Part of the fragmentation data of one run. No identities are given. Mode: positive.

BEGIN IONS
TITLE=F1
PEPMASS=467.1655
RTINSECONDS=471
365.1411 4
383.1564 7
384.1516 4
385.1504 4
385.2905 100
386.2943 36
387.2914 9
401.1611 7
419.1795 11
465.2444 7
END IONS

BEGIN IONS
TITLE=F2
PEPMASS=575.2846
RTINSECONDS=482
149.0239 5
455.3373 6
456.3284 3
495.3263 6
575.2849 100
END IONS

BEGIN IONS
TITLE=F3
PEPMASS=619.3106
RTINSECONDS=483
499.3598 7
500.3698 4
539.3532 2
619.3104 100
END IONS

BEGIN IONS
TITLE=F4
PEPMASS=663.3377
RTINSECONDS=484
543.3890 4
562.3955 2
663.3364 100
END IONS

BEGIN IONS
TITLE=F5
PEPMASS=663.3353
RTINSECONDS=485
177.1088 3
543.3882 4
661.3830 3
663.3363 100
END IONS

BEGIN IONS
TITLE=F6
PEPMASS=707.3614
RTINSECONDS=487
606.4270 5
707.3608 100
END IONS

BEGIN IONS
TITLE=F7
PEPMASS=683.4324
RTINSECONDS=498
683.4326 100
END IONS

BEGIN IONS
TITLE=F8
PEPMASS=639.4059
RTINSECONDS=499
553.2974 4
639.4094 100
END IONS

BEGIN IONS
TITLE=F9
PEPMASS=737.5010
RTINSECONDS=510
737.5010 100
END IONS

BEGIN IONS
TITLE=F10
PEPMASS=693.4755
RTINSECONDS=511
693.3722 1
693.4766 100
END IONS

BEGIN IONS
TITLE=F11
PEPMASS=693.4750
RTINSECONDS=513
693.4730 100
END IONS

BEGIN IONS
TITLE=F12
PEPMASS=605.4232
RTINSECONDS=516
605.4218 100
END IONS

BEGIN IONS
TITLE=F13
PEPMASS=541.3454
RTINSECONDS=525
133.0843 4
144.0730 4
166.0880 4
177.1120 4
221.1408 4
283.2631 4
340.3258 10
341.3242 4
538.8419 4
541.3456 100
END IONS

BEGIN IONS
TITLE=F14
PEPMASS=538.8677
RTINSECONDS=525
133.0864 81
144.0768 73
166.0882 47
177.1095 100
221.1400 40
289.1632 39
333.1879 72
340.3189 83
377.2147 48
399.2809 34
END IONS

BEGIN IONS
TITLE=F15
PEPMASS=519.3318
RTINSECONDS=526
133.0844 7
162.9873 6
177.1106 5
333.1873 6
359.2051 5
375.2197 6
377.2178 4
516.8277 6
517.3673 33
519.3309 100
END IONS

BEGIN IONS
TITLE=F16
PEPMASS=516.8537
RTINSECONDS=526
133.0853 100
144.0751 87
166.0884 52
177.1118 87
188.1032 72
289.1642 41
333.1888 70
377.2169 67
419.2187 64
421.2387 49
END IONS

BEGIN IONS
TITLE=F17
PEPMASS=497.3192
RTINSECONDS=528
117.0922 4
133.0846 10
144.0724 8
166.0884 6
177.1108 7
289.1610 5
333.1843 6
377.2115 5
481.2558 5
497.3191 100
END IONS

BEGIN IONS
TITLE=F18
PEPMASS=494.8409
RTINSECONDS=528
117.0883 36
133.0851 100
144.0743 78
166.0869 60
177.1084 67
221.1376 37
289.1622 65
333.1859 64
377.2126 86
463.2473 40
END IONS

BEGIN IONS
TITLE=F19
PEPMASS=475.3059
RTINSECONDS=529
133.0851 9
144.0759 4
177.1107 6
333.1866 5
377.2168 7
391.1856 4
472.2938 6
472.8034 6
473.3438 25
475.3045 100
END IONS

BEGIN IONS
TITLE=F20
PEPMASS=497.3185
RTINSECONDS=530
133.0855 8
144.0747 6
177.1134 7
289.1605 6
333.1894 7
494.3043 8
497.3166 100
END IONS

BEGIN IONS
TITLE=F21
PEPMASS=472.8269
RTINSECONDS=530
133.0843 100
144.0744 32
177.1116 68
221.1376 37
289.1587 77
333.1834 40
334.1973 27
377.2167 49
419.2262 30
END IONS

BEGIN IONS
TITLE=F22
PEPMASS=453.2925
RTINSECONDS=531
133.0860 12
144.0758 12
177.1109 8
221.1316 9
289.1654 11
450.2822 8
450.7840 11
453.2914 100
END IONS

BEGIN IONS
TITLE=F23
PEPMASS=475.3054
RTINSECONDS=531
133.0876 6
144.0746 7
166.0880 8
177.1069 6
282.2825 5
333.1905 8
377.2159 9
472.7867 8
473.3456 17
475.3035 100
END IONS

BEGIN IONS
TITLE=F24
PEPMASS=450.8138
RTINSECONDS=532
133.0855 55
144.0751 42
166.0881 35
177.1095 100
221.1353 35
251.0815 54
333.1880 67
377.2177 30
437.2417 46
END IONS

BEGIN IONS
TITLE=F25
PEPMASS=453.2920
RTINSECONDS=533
333.1847 16
450.2841 14
453.2893 100
END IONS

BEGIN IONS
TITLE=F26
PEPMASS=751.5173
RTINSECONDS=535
751.5161 100
END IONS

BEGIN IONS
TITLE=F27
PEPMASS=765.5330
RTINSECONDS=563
765.5307 100
END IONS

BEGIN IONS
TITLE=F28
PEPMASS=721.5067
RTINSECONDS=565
178.1115 2
721.5067 100
END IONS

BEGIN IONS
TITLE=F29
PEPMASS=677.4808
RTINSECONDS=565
283.2590 2
677.4805 100
END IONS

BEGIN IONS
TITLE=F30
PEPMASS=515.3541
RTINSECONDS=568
513.3664 5
515.3548 100
END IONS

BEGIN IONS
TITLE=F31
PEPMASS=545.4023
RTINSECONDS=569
545.4017 100
END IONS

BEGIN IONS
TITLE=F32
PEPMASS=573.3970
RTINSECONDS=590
573.3963 100
END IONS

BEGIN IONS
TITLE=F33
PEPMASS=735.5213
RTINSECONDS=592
133.0842 4
735.5212 100
END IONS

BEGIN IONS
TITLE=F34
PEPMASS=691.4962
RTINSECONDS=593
133.0848 1
691.4958 100
END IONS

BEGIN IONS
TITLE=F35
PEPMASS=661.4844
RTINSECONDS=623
661.4869 100
END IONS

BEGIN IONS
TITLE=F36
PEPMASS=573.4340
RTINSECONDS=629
573.4340 100
END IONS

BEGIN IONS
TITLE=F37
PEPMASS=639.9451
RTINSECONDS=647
133.0854 60
144.0744 32
166.0879 26
177.1130 100
210.1172 29
377.2132 37
END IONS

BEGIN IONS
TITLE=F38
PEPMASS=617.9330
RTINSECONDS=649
133.0847 36
144.0768 18
155.1751 12
177.1122 40
188.1006 25
289.1556 10
377.2090 18
378.2259 12
501.3328 12
615.4418 100
END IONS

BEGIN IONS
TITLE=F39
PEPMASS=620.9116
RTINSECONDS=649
166.0896 9
427.3059 11
620.9112 100
END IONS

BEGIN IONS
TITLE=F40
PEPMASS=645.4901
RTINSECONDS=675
645.4909 100
END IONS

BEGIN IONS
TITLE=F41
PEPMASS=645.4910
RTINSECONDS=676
643.4673 3
645.4910 100
END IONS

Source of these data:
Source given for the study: Homo sapiens
Mass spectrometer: maXis
Run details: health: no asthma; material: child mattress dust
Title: Mattress Dust
MassIVE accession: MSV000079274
